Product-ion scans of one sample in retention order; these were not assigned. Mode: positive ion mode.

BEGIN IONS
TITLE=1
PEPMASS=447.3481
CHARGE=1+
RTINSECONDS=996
141.048 804
289.049 999
307.165 367
353.289 196
391.105 311
392.185 72
402.246 96
429.306 153
430.188 85
431.053 878
END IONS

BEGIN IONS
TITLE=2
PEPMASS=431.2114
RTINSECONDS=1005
208.870 143
225.029 999
237.102 138
318.966 500
320.902 914
337.242 169
343.102 293
375.195 201
386.254 156
413.235 214
END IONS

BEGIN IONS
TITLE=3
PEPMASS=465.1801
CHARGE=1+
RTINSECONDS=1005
117.010 58
181.026 58
313.119 48
321.029 78
331.131 999
369.183 125
377.092 360
387.193 442
409.117 84
433.154 795
END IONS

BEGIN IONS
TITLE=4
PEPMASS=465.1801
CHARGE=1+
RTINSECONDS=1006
377.088 53
387.172 576
405.370 41
409.078 230
420.346 89
433.176 999
434.105 49
447.263 194
448.116 104
END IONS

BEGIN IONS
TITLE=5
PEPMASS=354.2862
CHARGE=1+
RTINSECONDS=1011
103.057 999
175.065 661
308.116 52
309.256 75
336.369 77
337.222 381
END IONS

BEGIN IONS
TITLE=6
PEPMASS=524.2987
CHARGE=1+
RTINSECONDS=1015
339.345 439
419.252 100
461.351 105
479.449 101
506.336 999
507.323 97
END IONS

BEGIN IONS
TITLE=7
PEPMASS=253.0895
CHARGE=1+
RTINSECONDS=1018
153.021 60
165.192 73
169.080 73
193.037 134
195.031 335
197.150 56
207.152 135
210.965 510
217.165 165
235.143 999
END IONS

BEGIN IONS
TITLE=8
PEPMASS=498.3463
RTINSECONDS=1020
184.043 703
185.015 308
185.987 284
435.312 85
443.112 194
453.332 108
478.357 43
480.364 999
481.529 51
END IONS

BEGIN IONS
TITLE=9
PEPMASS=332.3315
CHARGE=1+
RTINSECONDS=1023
119.058 481
169.124 125
212.197 695
240.225 154
253.918 135
269.177 219
287.101 999
290.289 214
314.156 248
315.136 342
END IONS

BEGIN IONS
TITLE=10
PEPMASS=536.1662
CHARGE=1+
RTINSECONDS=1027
149.045 599
167.055 143
221.085 121
223.064 96
281.051 731
299.062 999
341.018 101
344.976 266
359.029 157
415.037 392
END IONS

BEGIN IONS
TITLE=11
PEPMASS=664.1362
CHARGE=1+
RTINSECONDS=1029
523.435 308
601.507 402
607.584 603
608.545 999
618.534 273
619.561 277
621.456 994
645.686 360
646.488 609
647.494 854
END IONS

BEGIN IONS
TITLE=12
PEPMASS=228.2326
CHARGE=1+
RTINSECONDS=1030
112.033 119
128.108 172
170.048 187
182.180 145
183.088 224
186.175 208
193.132 170
196.188 114
210.134 999
211.166 414
END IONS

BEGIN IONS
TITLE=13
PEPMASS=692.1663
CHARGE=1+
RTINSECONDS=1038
184.060 295
549.522 999
577.645 296
578.506 294
593.574 271
629.340 373
630.256 319
647.445 347
674.377 990
675.397 673
END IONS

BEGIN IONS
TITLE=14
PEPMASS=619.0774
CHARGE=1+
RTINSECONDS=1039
155.071 65
305.930 220
306.941 54
555.322 40
559.325 81
573.262 459
574.445 144
601.011 999
601.697 101
END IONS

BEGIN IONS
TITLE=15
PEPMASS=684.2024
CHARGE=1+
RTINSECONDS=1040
149.045 503
221.084 383
225.043 422
239.095 158
281.051 179
285.010 423
299.062 178
341.018 599
355.070 283
359.029 999
END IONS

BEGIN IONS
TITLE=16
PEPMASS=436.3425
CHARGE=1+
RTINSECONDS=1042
307.247 141
391.260 999
391.996 49
418.326 157
END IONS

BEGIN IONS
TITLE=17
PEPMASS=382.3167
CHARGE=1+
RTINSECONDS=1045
103.010 999
175.032 490
337.175 311
338.320 42
346.404 56
364.344 247
365.301 70
END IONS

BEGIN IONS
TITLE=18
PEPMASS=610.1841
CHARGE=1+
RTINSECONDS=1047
149.045 196
221.084 311
239.095 135
281.051 175
285.010 411
299.062 238
355.070 999
400.986 124
415.037 90
418.996 69
END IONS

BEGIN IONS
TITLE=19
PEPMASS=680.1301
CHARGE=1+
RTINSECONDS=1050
437.324 82
495.504 156
518.465 152
621.432 102
622.322 80
635.523 159
644.482 87
645.396 116
662.244 999
663.412 213
END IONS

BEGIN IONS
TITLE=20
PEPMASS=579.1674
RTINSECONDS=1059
279.084 52
335.135 93
433.202 136
523.123 105
549.172 999
561.265 51
END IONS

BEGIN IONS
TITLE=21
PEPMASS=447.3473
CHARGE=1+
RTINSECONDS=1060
140.998 595
148.937 82
289.062 999
307.169 250
366.050 58
387.211 56
401.721 44
402.435 73
429.248 254
431.070 785
END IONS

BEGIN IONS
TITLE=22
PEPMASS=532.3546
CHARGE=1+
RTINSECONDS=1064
391.314 112
431.196 228
487.256 999
END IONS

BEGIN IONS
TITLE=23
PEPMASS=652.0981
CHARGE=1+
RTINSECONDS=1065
171.039 133
341.401 43
589.383 41
634.197 216
635.097 999
END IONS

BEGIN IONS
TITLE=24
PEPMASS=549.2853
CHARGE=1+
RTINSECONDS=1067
116.992 112
486.177 104
489.284 190
491.268 310
493.248 621
503.592 183
504.399 282
531.320 999
532.282 148
540.753 135
END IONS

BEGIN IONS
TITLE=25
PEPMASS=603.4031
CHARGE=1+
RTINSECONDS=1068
518.384 927
545.399 999
585.434 58
END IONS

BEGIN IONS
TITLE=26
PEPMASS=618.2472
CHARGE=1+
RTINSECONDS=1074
225.946 999
288.984 125
305.960 274
346.061 129
478.427 934
516.296 95
573.279 206
574.403 510
600.321 840
601.389 247
END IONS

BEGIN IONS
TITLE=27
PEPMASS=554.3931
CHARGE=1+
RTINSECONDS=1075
327.197 50
413.357 97
491.341 110
496.341 999
509.474 144
524.395 46
536.375 106
554.394 47
END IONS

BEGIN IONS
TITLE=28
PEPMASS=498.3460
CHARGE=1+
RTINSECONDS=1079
104.065 79
184.017 251
184.991 107
186.025 62
478.370 42
479.376 403
480.340 999
END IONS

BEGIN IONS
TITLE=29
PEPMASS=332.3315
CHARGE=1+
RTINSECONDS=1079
91.078 123
119.043 45
212.160 70
240.220 999
251.146 61
269.198 153
287.100 514
290.214 220
314.251 101
315.194 218
END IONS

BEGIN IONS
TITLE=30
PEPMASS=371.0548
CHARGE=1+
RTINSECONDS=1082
128.946 164
146.952 107
194.965 233
241.127 144
259.111 429
311.021 149
328.957 999
330.183 345
353.177 309
355.082 276
END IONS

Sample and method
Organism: Mus musculus
Mass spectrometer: LTQ Orbitrap Velos Pro
Preparation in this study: Lung homogenized in ammonium bicarbonate; MPLEx chloroform/methanol extraction, lipid (organic) phase analysed by LC-MS/MS on LTQ Orbitrap Velos Pro, positive mode.
Treatment: mock inoculation (PBS)
Time: 7 days
Material: lung
Method: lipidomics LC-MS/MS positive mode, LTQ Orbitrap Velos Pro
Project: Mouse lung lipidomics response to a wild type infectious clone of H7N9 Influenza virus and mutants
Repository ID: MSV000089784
